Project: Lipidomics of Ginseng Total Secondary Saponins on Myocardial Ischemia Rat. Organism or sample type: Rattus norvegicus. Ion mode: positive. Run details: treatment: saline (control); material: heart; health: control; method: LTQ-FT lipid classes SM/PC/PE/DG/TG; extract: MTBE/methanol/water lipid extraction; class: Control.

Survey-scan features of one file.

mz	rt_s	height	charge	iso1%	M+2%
701.492	201	4.9e4	1	37	8
679.511	201	3.7e4	1	39	-
696.537	201	1.4e4	1	36	-
814.576	206	6.4e4	1	43	8
792.595	206	1.4e4	-	-	-
809.621	206	7.3e3	-	-	-
927.661	212	1.7e4	1	52	-
426.176	223	1.7e4	-	-	-
431.131	223	6.3e3	-	-	-
442.171	224	2.0e4	-	-	-
701.493	267	1.8e4	1	41	-
815.580	267	8.5e3	-	-	-
702.496	299	8.1e3	-	-	-
402.321	386	9.0e3	-	-	-
594.160	389	2.2e4	1	30	-
685.272	408	1.5e4	1	23	-
663.290	409	4.4e4	1	31	6
680.316	410	2.2e4	1	24	-
809.622	410	6.7e3	-	-	-
814.577	411	3.5e4	-	-	-
603.269	417	1.2e5	1	27	-
620.295	417	5.6e4	-	-	-
625.251	417	4.5e4	1	26	-
647.232	417	1.1e4	-	-	-
542.324	419	3.0e4	1	42	-
468.308	422	1.2e4	-	-	-
500.277	423	3.6e4	-	-	-
621.299	423	1.7e4	-	-	-
518.324	424	1.8e4	-	-	-
454.353	424	1.0e4	-	-	-
701.493	429	3.4e4	1	38	-
494.324	429	2.5e4	-	-	-
542.324	429	2.3e4	-	-	-
574.327	430	1.3e4	-	-	-
614.329	433	3.8e4	-	-	-
500.277	433	2.9e4	1	22	-
597.303	433	1.2e4	-	-	-
927.661	433	8.0e3	-	-	-
638.329	435	1.3e5	1	31	5
643.285	435	3.8e4	1	26	-
621.303	435	2.5e4	1	32	-
603.293	437	7.3e3	-	-	-
665.267	437	6.0e3	-	-	-
793.598	437	5.8e3	-	-	-
679.511	440	2.3e4	1	34	-
702.496	440	1.2e4	-	-	-
546.282	441	2.7e4	1	32	-
430.353	441	1.7e4	-	-	-
792.595	441	1.5e4	-	-	-
494.324	442	4.6e4	1	28	-
815.580	442	1.6e4	-	-	-
619.285	444	6.9e3	-	-	-
614.330	445	2.8e4	1	24	-
597.303	445	7.6e3	-	-	-
638.329	446	9.6e4	1	38	-
643.285	446	3.2e4	1	34	-
621.303	446	2.3e4	-	-	-
603.292	446	1.7e4	-	-	-
570.283	446	1.3e4	-	-	-
696.537	446	7.5e3	-	-	-
430.353	447	1.2e4	-	-	-
590.322	448	5.0e4	-	-	-
520.324	448	2.6e4	1	52	-
568.340	449	6.4e5	1	30	5
542.322	450	1.0e5	1	25	-
520.340	451	1.5e6	1	28	3
1039.673	451	1.1e5	1	51	-
1063.673	452	2.2e5	1	58	-
544.339	453	3.1e6	1	26	3
1087.673	453	2.4e5	1	66	-
520.296	454	1.1e4	-	-	-
544.355	455	3.1e4	-	-	-
544.374	455	1.6e4	-	-	-
544.363	455	1.4e4	-	-	-
544.290	455	1.2e4	-	-	-
526.293	456	7.9e5	1	26	4
1051.578	456	2.0e5	1	49	-
1069.626	456	1.9e5	1	69	21
544.304	456	1.1e4	-	-	-
1027.578	458	2.0e5	1	54	19
478.293	458	1.2e5	1	26	-
979.578	458	8.1e4	1	66	-
502.293	460	1.3e6	1	23	-
1003.579	460	4.7e5	1	58	19
568.340	460	4.2e5	1	36	-
1021.625	461	1.5e5	1	56	-
524.275	461	4.4e4	-	-	-
520.340	462	1.8e6	1	28	3
1045.626	463	1.9e5	1	65	18
1039.672	463	6.0e4	-	-	-
544.339	464	2.4e6	1	28	3
526.293	464	1.1e6	1	30	4
1069.626	464	1.6e5	1	47	-
1051.579	464	1.4e5	1	74	-
1063.673	464	1.1e5	1	64	-
1087.672	464	5.6e4	-	-	-
548.274	464	3.0e4	-	-	-
566.322	464	2.9e4	-	-	-
545.328	464	1.9e4	-	-	-
570.355	467	2.1e5	1	30	-
478.293	467	1.8e5	1	20	-
979.578	468	1.4e5	1	65	-
1003.578	469	4.5e5	1	60	17
701.493	469	1.8e4	-	-	-
502.293	470	1.4e6	1	24	3
524.275	470	7.1e4	-	-	-
814.577	470	1.7e4	-	-	-
1029.594	471	6.1e4	-	-	-
528.308	472	2.8e5	1	29	-
997.626	472	5.4e4	-	-	-
496.340	473	5.6e5	1	22	-
518.322	474	3.0e4	-	-	-
992.597	476	1.9e4	-	-	-
546.355	477	7.3e4	1	33	-
514.293	478	1.6e5	1	29	-
497.266	478	5.1e4	-	-	-
560.298	478	1.4e4	-	-	-
454.293	480	5.2e4	-	-	-
584.298	480	1.1e4	-	-	-
528.308	480	2.3e5	1	30	-
490.293	480	1.6e5	1	25	-
466.293	480	9.8e4	1	21	-
473.266	480	6.6e4	-	-	-
449.266	480	4.9e4	-	-	-
976.567	480	3.6e4	1	49	-
945.524	480	2.8e4	-	-	-
938.551	480	2.7e4	-	-	-
471.248	480	2.2e4	-	-	-
962.552	480	2.1e4	-	-	-
1000.567	481	4.4e4	-	-	-
921.524	481	4.4e4	-	-	-
495.248	481	2.5e4	-	-	-
968.599	485	1.0e5	1	63	-
944.599	485	6.3e4	1	46	-
496.327	485	5.0e4	1	33	-
990.581	485	2.9e4	-	-	-
496.339	487	2.8e6	1	24	2
991.672	487	2.5e5	1	55	-
518.322	487	1.4e5	1	23	-
547.358	487	2.2e4	-	-	-
1017.688	488	6.7e4	1	57	-
1023.641	488	2.1e4	-	-	-
522.355	491	1.2e6	1	27	3
454.293	491	3.0e5	1	20	-
528.308	491	1.7e5	1	28	-
975.641	491	1.1e5	1	40	-
949.625	491	4.3e4	1	42	-
1043.704	491	3.1e4	-	-	-
981.595	491	2.9e4	-	-	-
907.578	492	6.2e4	1	55	-
476.275	494	3.2e4	-	-	-
570.355	494	3.1e4	-	-	-
516.308	496	3.0e4	1	33	-
480.309	497	9.4e4	-	-	-
502.290	497	1.9e4	-	-	-
550.290	498	1.5e4	-	-	-
572.371	502	7.5e4	1	36	-
511.303	502	1.7e4	-	-	-
544.337	503	9.6e4	1	30	-
522.376	503	9.3e3	-	-	-
522.368	503	7.9e3	-	-	-
1043.704	505	1.2e4	-	-	-
522.355	505	7.3e5	1	29	3
530.324	506	2.9e5	1	27	-
442.293	506	1.4e5	-	-	-
425.266	506	1.1e5	1	26	-
946.614	506	5.1e4	1	51	-
447.248	506	3.1e4	-	-	-
968.597	506	1.6e4	-	-	-
1001.658	506	1.1e4	-	-	-
954.583	507	5.0e4	1	43	-
849.525	507	4.8e4	1	32	-
414.358	507	1.8e4	-	-	-
866.552	507	1.5e4	-	-	-
871.507	508	2.1e4	-	-	-
407.256	508	1.9e4	-	-	-
480.308	509	2.6e5	1	26	-
904.567	509	7.5e4	1	44	-
548.371	509	5.2e4	-	-	-
443.296	509	3.6e4	-	-	-
502.290	509	2.5e4	-	-	-
959.609	509	1.9e4	-	-	-
926.549	509	1.8e4	-	-	-
458.384	510	1.2e4	-	-	-
572.371	512	4.3e4	-	-	-
827.439	513	2.5e4	1	44	-
425.214	515	3.1e4	-	-	-
530.324	516	3.6e5	1	26	2
644.207	516	9.2e4	1	36	-
704.265	516	6.4e4	1	43	-
712.194	516	6.1e4	1	40	-
403.232	516	5.5e4	-	-	-
552.306	516	4.1e4	-	-	-
685.234	516	9.4e3	-	-	-
713.248	518	1.1e4	-	-	-
510.355	518	6.6e4	1	24	-
712.245	520	3.5e4	-	-	-
548.371	520	2.7e4	1	31	-
440.373	522	2.5e4	1	26	-
918.583	524	7.4e3	-	-	-
